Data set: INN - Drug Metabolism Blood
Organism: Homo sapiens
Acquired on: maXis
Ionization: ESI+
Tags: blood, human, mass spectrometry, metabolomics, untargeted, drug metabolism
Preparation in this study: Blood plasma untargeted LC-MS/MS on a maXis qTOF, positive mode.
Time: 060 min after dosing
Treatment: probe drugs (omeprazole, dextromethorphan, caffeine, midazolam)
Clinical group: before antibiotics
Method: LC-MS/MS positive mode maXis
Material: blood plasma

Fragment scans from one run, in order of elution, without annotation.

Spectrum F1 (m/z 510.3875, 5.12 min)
	123.121, 30
	131.084, 24
	145.100, 24
	173.134, 47
	191.106, 26
	233.226, 29
	240.158, 30
	253.911, 25
	375.294, 26
	401.357, 27
	427.358, 34
	438.364, 32
	451.268, 26
	454.337, 24
	473.350, 60
	475.376, 27
	476.382, 25
	491.372, 75
	493.386, 27
	507.369, 100
	508.357, 36
	510.386, 63

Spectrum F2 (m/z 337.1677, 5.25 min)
	142.998, 7
	153.021, 7
	167.038, 8
	169.015, 7
	172.992, 6
	176.986, 7
	182.993, 11
	183.037, 8
	185.014, 17
	186.990, 7
	189.005, 6
	201.020, 9
	203.020, 12
	205.026, 7
	211.022, 8
	225.041, 38
	239.034, 10
	239.060, 13
	240.058, 7
	335.156, 24
	335.214, 6
	337.169, 100

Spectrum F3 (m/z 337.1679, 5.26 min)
	155.014, 5
	165.022, 5
	176.988, 8
	181.033, 6
	185.012, 6
	189.004, 15
	191.003, 5
	193.051, 5
	199.006, 10
	199.027, 8
	200.997, 6
	211.031, 5
	213.045, 6
	225.043, 21
	226.052, 8
	239.056, 9
	240.056, 7
	253.076, 9
	255.084, 4
	283.092, 5
	335.149, 9
	337.167, 100

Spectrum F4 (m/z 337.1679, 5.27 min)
	170.996, 16
	174.991, 10
	185.009, 8
	185.044, 12
	187.005, 8
	189.003, 17
	191.007, 8
	197.011, 8
	197.044, 11
	199.008, 12
	199.030, 9
	203.024, 8
	209.082, 9
	211.025, 8
	225.045, 18
	227.038, 8
	229.035, 9
	237.032, 8
	239.058, 14
	253.076, 10
	335.150, 14
	337.168, 100

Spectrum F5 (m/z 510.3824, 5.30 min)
	97.101, 21
	101.061, 21
	114.061, 18
	115.078, 18
	180.138, 17
	187.105, 19
	225.189, 21
	226.041, 18
	231.100, 21
	249.197, 24
	299.253, 24
	339.253, 39
	340.254, 48
	343.229, 18
	354.201, 24
	354.288, 17
	367.235, 17
	367.286, 22
	380.212, 29
	449.384, 17
	507.366, 100
	508.378, 47

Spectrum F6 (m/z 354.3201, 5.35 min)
	77.003, 23
	95.015, 18
	95.088, 6
	96.013, 7
	113.078, 9
	117.074, 19
	129.075, 13
	131.091, 10
	135.087, 6
	175.150, 8
	233.188, 6
	272.055, 6
	291.202, 7
	310.307, 7
	313.294, 44
	314.299, 13
	331.306, 100
	332.307, 11
	349.318, 10
	350.331, 7
	351.837, 8
	354.322, 38

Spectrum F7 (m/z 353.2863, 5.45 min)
	78.006, 10
	93.037, 10
	99.063, 11
	113.079, 11
	117.077, 23
	132.090, 11
	135.085, 13
	191.021, 21
	216.997, 10
	223.201, 10
	271.127, 10
	295.157, 13
	313.293, 29
	315.098, 13
	315.172, 12
	329.327, 13
	331.305, 100
	332.298, 13
	349.192, 14
	351.163, 13
	351.222, 15
	353.282, 77

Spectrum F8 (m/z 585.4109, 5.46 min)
	111.116, 2
	185.127, 3
	217.197, 2
	221.079, 2
	279.237, 2
	297.114, 2
	313.124, 3
	327.228, 5
	348.965, 2
	360.166, 3
	361.233, 100
	362.241, 24
	363.235, 4
	445.296, 2
	542.319, 2
	545.273, 3
	565.382, 2
	571.423, 2
	582.401, 3
	583.267, 3
	583.393, 4
	585.412, 64

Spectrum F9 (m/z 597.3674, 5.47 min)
	155.106, 6
	183.033, 8
	185.010, 15
	226.182, 7
	371.170, 9
	373.193, 28
	374.184, 9
	375.190, 13
	391.201, 100
	392.201, 24
	393.198, 41
	415.214, 7
	454.960, 5
	556.338, 8
	558.305, 6
	577.523, 10
	578.535, 9
	595.250, 6
	595.331, 8
	595.387, 7
	595.548, 87
	597.369, 25

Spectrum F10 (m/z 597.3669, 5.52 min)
	153.129, 14
	165.057, 13
	173.015, 15
	237.120, 19
	265.031, 12
	267.880, 13
	299.108, 12
	337.160, 13
	373.191, 76
	391.200, 100
	392.212, 16
	393.196, 45
	394.201, 30
	402.342, 14
	433.314, 14
	433.367, 16
	558.179, 18
	578.535, 14
	595.297, 17
	595.395, 21
	595.544, 87
	597.366, 67

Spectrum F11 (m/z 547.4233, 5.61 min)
	99.120, 13
	237.183, 13
	260.010, 12
	275.198, 13
	293.109, 12
	319.275, 16
	339.116, 13
	381.307, 13
	386.177, 12
	414.356, 14
	431.355, 13
	456.552, 12
	475.370, 12
	479.252, 13
	497.115, 14
	502.103, 12
	503.714, 14
	506.810, 14
	511.409, 20
	525.443, 15
	533.457, 26
	545.414, 100

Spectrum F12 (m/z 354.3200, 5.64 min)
	77.010, 11
	89.044, 12
	95.015, 27
	101.039, 17
	111.063, 13
	115.075, 11
	121.066, 11
	127.150, 13
	131.086, 11
	139.994, 14
	147.081, 12
	230.147, 12
	233.183, 11
	243.054, 15
	265.105, 15
	295.161, 15
	295.192, 12
	313.302, 40
	331.303, 100
	332.311, 29
	349.313, 23
	354.321, 58

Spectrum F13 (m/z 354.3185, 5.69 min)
	77.005, 48
	90.975, 14
	95.016, 13
	101.041, 22
	113.076, 25
	117.067, 11
	125.134, 11
	127.092, 12
	131.084, 17
	145.097, 11
	147.085, 21
	163.995, 14
	223.100, 11
	295.293, 18
	312.875, 13
	312.972, 13
	313.297, 58
	331.302, 100
	332.299, 21
	349.309, 11
	350.313, 20
	354.323, 75

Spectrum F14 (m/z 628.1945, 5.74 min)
	211.055, 11
	223.010, 14
	223.065, 58
	271.147, 11
	281.050, 17
	285.010, 21
	299.070, 26
	331.104, 83
	343.102, 42
	344.107, 19
	355.074, 48
	356.075, 27
	357.069, 26
	360.031, 14
	371.102, 100
	372.102, 40
	373.099, 27
	430.351, 11
	445.122, 12
	609.406, 16
	625.401, 11
	625.458, 41

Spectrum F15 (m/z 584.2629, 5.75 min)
	286.132, 22
	287.136, 4
	297.125, 6
	299.140, 100
	300.143, 19
	582.249, 2
	584.263, 46

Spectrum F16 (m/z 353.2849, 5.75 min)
	88.110, 3
	89.041, 4
	117.070, 4
	136.087, 3
	138.065, 3
	145.858, 2
	153.154, 3
	170.048, 3
	179.144, 3
	208.096, 4
	222.107, 2
	241.190, 3
	295.242, 4
	313.294, 8
	331.305, 21
	332.315, 5
	333.304, 8
	334.237, 3
	343.903, 3
	349.300, 3
	351.234, 3
	353.283, 100

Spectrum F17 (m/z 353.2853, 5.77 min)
	75.029, 12
	77.002, 16
	99.064, 7
	111.084, 8
	121.068, 11
	127.094, 4
	129.060, 8
	139.032, 4
	146.103, 6
	151.153, 7
	161.980, 5
	183.104, 6
	209.086, 7
	294.209, 4
	313.287, 12
	330.856, 7
	331.307, 29
	337.343, 8
	351.138, 8
	351.166, 6
	353.286, 100

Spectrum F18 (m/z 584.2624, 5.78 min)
	286.132, 19
	287.136, 4
	297.123, 4
	299.140, 100
	300.144, 18
	301.147, 2
	582.250, 2
	584.263, 42

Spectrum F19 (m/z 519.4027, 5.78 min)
	237.146, 4
	239.163, 100
	240.166, 12
	303.230, 18
	304.233, 3
	321.241, 4
	377.266, 3
	517.388, 7
	519.403, 70

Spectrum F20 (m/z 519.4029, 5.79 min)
	237.146, 3
	239.163, 89
	240.164, 11
	303.231, 19
	304.233, 3
	517.383, 5
	519.403, 100

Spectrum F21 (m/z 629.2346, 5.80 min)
	141.125, 9
	225.054, 6
	237.106, 9
	299.142, 10
	311.316, 7
	325.124, 8
	331.102, 100
	332.104, 20
	342.781, 7
	343.098, 20
	344.102, 12
	373.197, 8
	448.352, 7
	458.240, 6
	487.206, 7
	569.460, 7
	626.397, 11
	626.888, 7
	627.329, 7
	627.415, 16
	627.474, 13
	629.237, 27

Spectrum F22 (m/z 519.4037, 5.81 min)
	237.147, 4
	239.163, 100
	240.166, 10
	257.178, 2
	303.233, 17
	304.232, 3
	517.388, 7
	519.403, 77

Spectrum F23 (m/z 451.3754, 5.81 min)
	82.023, 6
	111.114, 5
	131.096, 4
	159.114, 6
	193.164, 5
	208.145, 5
	246.239, 6
	301.251, 6
	379.224, 6
	381.321, 5
	389.335, 5
	392.365, 4
	405.914, 5
	413.257, 5
	416.359, 4
	417.372, 11
	435.373, 6
	439.245, 4
	449.248, 6
	449.293, 5
	449.349, 5
	451.378, 100

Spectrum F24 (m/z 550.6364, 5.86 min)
	97.101, 6
	118.921, 5
	122.071, 5
	134.108, 7
	177.159, 6
	195.068, 6
	237.185, 6
	263.202, 7
	279.234, 6
	284.799, 6
	293.137, 6
	298.350, 11
	313.120, 7
	370.321, 5
	435.325, 5
	485.450, 6
	505.998, 6
	515.451, 9
	530.725, 6
	548.388, 6
	548.426, 6
	550.629, 100

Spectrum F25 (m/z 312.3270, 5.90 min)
	80.946, 79
	113.136, 100
	182.888, 79
	191.132, 74
	200.202, 97
	200.970, 65
	206.937, 97
	266.288, 94
	273.881, 100
	290.102, 68
	308.899, 68

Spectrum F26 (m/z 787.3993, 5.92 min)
	184.077, 25
	196.916, 6
	246.923, 6
	284.806, 9
	319.257, 6
	327.110, 6
	339.166, 6
	339.204, 7
	341.210, 8
	458.689, 8
	547.438, 10
	615.470, 6
	617.244, 8
	617.485, 23
	619.492, 100
	620.489, 36
	621.492, 26
	681.252, 6
	716.348, 7
	783.593, 7
	784.470, 10
	785.566, 6

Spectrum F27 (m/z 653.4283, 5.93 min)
	80.948, 9
	95.035, 8
	123.042, 7
	157.988, 9
	171.993, 7
	203.022, 11
	276.247, 8
	320.922, 8
	321.075, 8
	371.170, 16
	373.179, 14
	391.196, 100
	392.207, 11
	393.195, 39
	394.201, 14
	402.140, 7
	455.206, 7
	540.177, 8
	621.453, 10
	649.292, 7
	651.400, 13
	653.423, 15

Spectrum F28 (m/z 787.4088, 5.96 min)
	86.085, 7
	184.075, 46
	193.997, 6
	242.101, 5
	285.812, 5
	343.770, 7
	420.741, 6
	521.728, 7
	545.423, 7
	617.303, 6
	617.478, 16
	618.444, 6
	619.363, 6
	619.495, 100
	620.498, 17
	621.499, 11
	622.499, 7
	642.492, 5
	647.554, 6
	674.328, 6
	684.549, 6
	751.260, 6

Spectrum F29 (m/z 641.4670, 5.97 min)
	108.865, 10
	181.085, 12
	284.811, 11
	342.700, 11
	359.213, 11
	360.220, 11
	361.230, 65
	361.279, 12
	434.419, 11
	438.772, 10
	475.381, 11
	537.337, 11
	561.358, 22
	574.047, 11
	576.377, 14
	579.357, 16
	599.366, 11
	601.473, 10
	602.067, 11
	638.403, 12
	639.452, 16
	641.469, 100

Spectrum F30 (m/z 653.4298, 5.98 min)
	160.005, 9
	175.023, 9
	225.881, 9
	233.225, 8
	247.080, 9
	294.952, 9
	296.233, 11
	335.886, 11
	372.175, 12
	373.189, 22
	375.165, 9
	375.189, 9
	391.199, 100
	392.199, 36
	393.197, 19
	394.205, 12
	485.354, 13
	560.490, 9
	591.397, 9
	637.467, 10
	651.432, 16
	653.434, 73

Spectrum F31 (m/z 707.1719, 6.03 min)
	174.112, 8
	184.889, 6
	270.857, 8
	284.810, 6
	312.778, 10
	325.121, 8
	325.911, 6
	339.985, 6
	355.071, 9
	362.232, 8
	403.219, 6
	431.090, 8
	451.112, 7
	467.727, 7
	488.660, 7
	495.253, 7
	559.528, 6
	569.339, 6
	601.781, 7
	671.507, 7
	703.730, 10
	707.168, 100

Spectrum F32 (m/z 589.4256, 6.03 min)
	117.960, 24
	139.034, 23
	276.205, 21
	277.223, 26
	279.110, 23
	287.974, 22
	337.237, 27
	346.015, 23
	353.313, 24
	366.969, 31
	405.376, 23
	465.360, 21
	470.377, 19
	483.839, 21
	520.757, 27
	524.332, 19
	548.232, 23
	551.371, 23
	557.429, 20
	562.033, 19
	577.492, 21
	587.551, 100

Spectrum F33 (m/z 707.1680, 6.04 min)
	80.947, 2
	162.908, 2
	268.996, 2
	281.054, 2
	297.087, 2
	337.175, 2
	343.012, 2
	347.287, 2
	356.076, 2
	357.072, 4
	372.051, 2
	373.020, 1
	373.103, 7
	374.106, 2
	571.360, 1
	573.844, 1
	641.467, 1
	646.433, 1
	670.500, 2
	703.561, 1
	705.163, 2
	707.169, 100

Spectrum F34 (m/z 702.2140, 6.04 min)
	80.950, 18
	223.063, 56
	266.997, 16
	281.055, 14
	285.010, 28
	297.089, 21
	298.085, 18
	299.079, 13
	341.021, 13
	342.022, 21
	355.071, 100
	359.024, 26
	371.098, 35
	372.107, 32
	373.100, 19
	429.088, 33
	430.093, 27
	445.124, 30
	446.126, 30
	497.081, 14
	663.458, 14
	698.961, 17

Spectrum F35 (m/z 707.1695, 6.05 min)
	226.059, 4
	294.192, 2
	299.061, 3
	343.012, 4
	357.067, 4
	359.065, 3
	360.044, 3
	371.105, 3
	434.080, 2
	441.224, 2
	444.677, 2
	446.145, 3
	447.122, 5
	448.121, 3
	520.146, 2
	563.312, 2
	627.266, 3
	640.226, 3
	665.408, 3
	691.725, 3
	703.537, 3
	707.169, 100

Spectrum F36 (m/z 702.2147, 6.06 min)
	118.972, 21
	149.051, 36
	201.017, 20
	207.033, 43
	223.065, 74
	267.002, 32
	281.048, 41
	282.053, 49
	299.056, 36
	300.067, 27
	302.059, 27
	355.071, 89
	357.079, 40
	365.011, 23
	371.095, 100
	372.110, 36
	393.850, 23
	429.088, 41
	431.088, 22
	445.131, 25
	648.259, 34
	700.449, 22

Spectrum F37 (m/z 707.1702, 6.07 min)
	206.865, 4
	227.213, 4
	263.133, 4
	284.814, 10
	287.017, 4
	300.056, 4
	301.055, 5
	342.777, 4
	355.066, 8
	370.199, 4
	372.094, 4
	409.089, 4
	430.086, 4
	436.353, 4
	446.114, 5
	597.479, 4
	667.221, 4
	671.558, 4
	689.303, 4
	694.355, 5
	705.532, 5
	707.171, 100

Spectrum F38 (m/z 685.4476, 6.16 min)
	141.064, 75
	158.995, 82
	190.905, 80
	191.910, 65
	230.968, 68
	310.804, 75
	334.806, 75
	353.284, 80
	383.320, 82
	391.795, 100
	407.014, 100
	415.834, 75
	445.110, 82
	445.201, 85
	455.827, 90
	490.731, 70
	522.149, 87
	556.132, 65
	579.627, 72
	624.237, 82
	627.532, 77
	683.349, 72

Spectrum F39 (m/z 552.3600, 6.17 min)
	80.947, 6
	165.161, 7
	185.152, 5
	256.822, 5
	268.847, 6
	282.278, 9
	287.040, 5
	288.188, 5
	299.181, 6
	299.333, 6
	341.119, 5
	344.775, 6
	369.796, 5
	383.959, 6
	399.350, 5
	417.376, 5
	423.245, 7
	467.271, 7
	489.460, 7
	549.606, 7
	550.440, 5
	550.626, 100

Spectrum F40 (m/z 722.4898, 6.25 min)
	82.944, 2
	226.949, 3
	230.044, 2
	257.117, 3
	340.935, 2
	351.950, 4
	444.721, 2
	461.145, 3
	551.321, 3
	552.339, 4
	556.947, 3
	564.186, 3
	607.386, 11
	608.398, 5
	609.363, 3
	651.199, 3
	663.458, 12
	664.461, 13
	681.284, 3
	685.366, 3
	685.434, 100
	686.437, 19

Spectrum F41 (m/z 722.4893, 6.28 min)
	118.970, 2
	320.259, 2
	327.078, 2
	342.768, 3
	439.198, 4
	452.717, 2
	490.714, 2
	495.272, 7
	496.277, 4
	551.335, 4
	552.328, 5
	584.311, 2
	607.396, 3
	608.404, 3
	609.410, 2
	663.446, 12
	664.447, 7
	675.619, 2
	685.437, 100
	685.508, 2
	686.436, 34
	687.437, 3

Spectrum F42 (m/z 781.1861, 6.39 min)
	184.071, 6
	281.906, 4
	301.054, 3
	355.074, 6
	356.064, 5
	357.083, 4
	358.071, 5
	371.099, 9
	372.107, 4
	373.099, 6
	389.198, 3
	424.840, 3
	445.118, 4
	504.680, 4
	559.513, 3
	588.797, 3
	601.055, 4
	638.873, 4
	711.946, 4
	778.653, 3
	779.490, 4
	781.188, 100

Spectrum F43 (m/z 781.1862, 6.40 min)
	190.903, 4
	199.133, 4
	223.053, 3
	224.881, 3
	282.049, 3
	284.812, 7
	299.066, 3
	302.936, 3
	344.771, 2
	356.071, 4
	357.067, 6
	358.069, 4
	371.117, 5
	372.102, 7
	373.102, 4
	374.104, 4
	410.763, 3
	445.127, 4
	446.133, 6
	503.118, 3
	679.761, 3
	781.188, 100

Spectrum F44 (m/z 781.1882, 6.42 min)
	80.948, 3
	118.118, 4
	187.098, 4
	223.067, 4
	282.824, 3
	284.815, 4
	285.113, 4
	342.762, 6
	351.233, 4
	355.069, 4
	360.035, 4
	371.107, 11
	372.094, 9
	373.101, 6
	373.205, 4
	400.727, 4
	404.792, 4
	431.091, 5
	441.214, 3
	445.120, 5
	628.477, 4
	781.186, 100

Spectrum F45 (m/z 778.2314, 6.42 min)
	190.908, 18
	206.066, 18
	223.062, 49
	268.993, 22
	270.988, 25
	281.051, 22
	282.054, 29
	299.067, 27
	301.057, 19
	340.940, 20
	341.014, 19
	347.008, 23
	354.989, 20
	355.067, 100
	356.075, 42
	371.103, 85
	372.098, 49
	430.089, 20
	445.127, 48
	445.925, 18
	463.373, 21
	730.711, 19

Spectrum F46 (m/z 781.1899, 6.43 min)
	82.943, 4
	134.097, 4
	190.902, 6
	259.201, 4
	274.891, 5
	282.821, 5
	285.013, 4
	299.065, 6
	341.022, 5
	342.772, 7
	343.772, 6
	344.766, 4
	375.108, 4
	405.754, 4
	410.773, 10
	414.736, 4
	466.761, 5
	484.118, 5
	507.844, 4
	614.733, 6
	778.570, 4
	781.189, 100

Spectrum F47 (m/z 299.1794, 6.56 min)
	90.975, 10
	184.883, 6
	195.145, 11
	212.114, 6
	239.804, 9
	252.881, 5
	257.910, 7
	272.015, 9
	275.109, 6
	277.910, 5
	297.238, 8
	297.302, 6
	299.180, 100

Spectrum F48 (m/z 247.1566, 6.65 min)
	80.945, 8
	107.966, 3
	124.086, 100
	125.082, 11
	133.033, 2
	148.088, 12
	163.965, 3
	165.120, 14
	189.114, 6
	205.048, 3
	206.147, 6
	235.900, 4
	238.892, 3

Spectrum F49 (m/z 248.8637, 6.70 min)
	80.946, 13
	83.061, 9
	108.086, 9
	124.088, 100
	125.088, 20
	148.084, 7
	165.059, 10
	165.110, 9
	183.027, 6
	190.117, 9
	193.078, 8

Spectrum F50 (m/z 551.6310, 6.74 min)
	90.976, 8
	124.044, 8
	196.867, 6
	207.957, 6
	212.046, 6
	217.964, 8
	220.958, 8
	226.942, 6
	274.834, 6
	329.094, 6
	333.072, 8
	344.824, 8
	351.033, 7
	368.822, 7
	382.720, 6
	383.855, 6
	384.940, 7
	406.800, 7
	421.904, 6
	430.680, 6
	509.197, 6
	551.632, 100

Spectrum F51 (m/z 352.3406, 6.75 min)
	75.026, 6
	80.946, 17
	97.094, 7
	101.073, 7
	115.096, 7
	157.141, 7
	162.145, 8
	179.035, 7
	218.915, 8
	225.976, 8
	244.897, 7
	245.233, 17
	270.852, 8
	285.014, 6
	309.278, 7
	327.305, 7
	329.293, 14
	329.325, 100
	330.324, 20
	331.331, 8
	350.190, 13
	352.342, 52

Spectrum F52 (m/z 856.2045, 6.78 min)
	216.916, 10
	218.031, 10
	218.915, 15
	222.876, 12
	233.953, 11
	281.053, 15
	349.068, 9
	349.953, 9
	357.073, 11
	391.068, 12
	417.782, 10
	446.724, 9
	460.767, 9
	521.151, 10
	592.708, 11
	599.339, 9
	619.531, 9
	686.986, 10
	802.018, 10
	814.804, 11
	817.006, 12
	856.195, 100

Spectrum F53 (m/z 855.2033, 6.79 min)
	80.946, 5
	223.065, 10
	281.054, 6
	299.076, 6
	342.775, 6
	343.021, 6
	355.071, 15
	356.079, 12
	357.059, 9
	359.030, 6
	371.100, 20
	373.099, 13
	389.113, 5
	430.083, 6
	446.122, 9
	518.696, 5
	623.943, 5
	689.581, 6
	817.213, 5
	852.245, 7
	853.546, 11
	855.205, 100

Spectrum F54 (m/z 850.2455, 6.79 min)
	167.056, 16
	224.066, 19
	281.054, 29
	282.051, 19
	299.065, 16
	343.018, 16
	355.068, 100
	356.073, 33
	357.070, 24
	358.070, 19
	359.033, 22
	371.105, 83
	372.102, 44
	373.050, 16
	373.074, 25
	376.086, 16
	429.086, 50
	430.075, 16
	445.128, 22
	446.133, 16
	447.121, 26
	503.106, 16

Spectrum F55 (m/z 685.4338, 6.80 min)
	80.951, 6
	82.942, 7
	190.905, 4
	191.901, 5
	211.102, 5
	216.925, 7
	224.848, 5
	226.952, 11
	238.906, 5
	254.990, 7
	272.070, 4
	296.865, 6
	297.912, 5
	342.338, 5
	344.767, 5
	345.085, 8
	350.988, 5
	372.898, 4
	402.728, 9
	472.063, 5
	651.005, 5
	685.435, 100

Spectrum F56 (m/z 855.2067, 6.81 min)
	216.927, 7
	224.071, 12
	281.054, 5
	289.939, 5
	299.092, 6
	300.060, 8
	322.976, 5
	355.067, 20
	356.071, 11
	357.070, 17
	371.096, 6
	372.102, 10
	373.103, 12
	374.102, 10
	430.088, 9
	445.120, 6
	446.117, 9
	476.919, 6
	545.695, 6
	706.852, 6
	849.476, 5
	855.203, 100

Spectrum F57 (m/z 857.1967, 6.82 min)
	185.895, 9
	196.865, 12
	322.748, 9
	355.077, 14
	356.082, 10
	357.070, 11
	361.795, 7
	371.095, 7
	423.212, 8
	445.781, 8
	446.106, 8
	460.770, 8
	464.807, 8
	470.062, 7
	564.697, 7
	619.526, 10
	640.256, 8
	713.708, 8
	728.415, 8
	853.737, 9
	855.211, 100
	857.209, 85

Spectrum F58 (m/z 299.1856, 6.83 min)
	184.895, 7
	230.245, 5
	232.864, 10
	253.180, 7
	261.988, 8
	275.017, 11
	282.281, 7
	297.236, 7
	299.185, 100

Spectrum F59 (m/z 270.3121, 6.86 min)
	148.082, 97
	153.025, 81
	186.208, 100
	199.074, 84
	213.972, 100

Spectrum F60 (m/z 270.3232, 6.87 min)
	132.078, 37
	148.975, 26
	186.224, 100
	246.935, 20
	247.951, 26
	254.249, 25
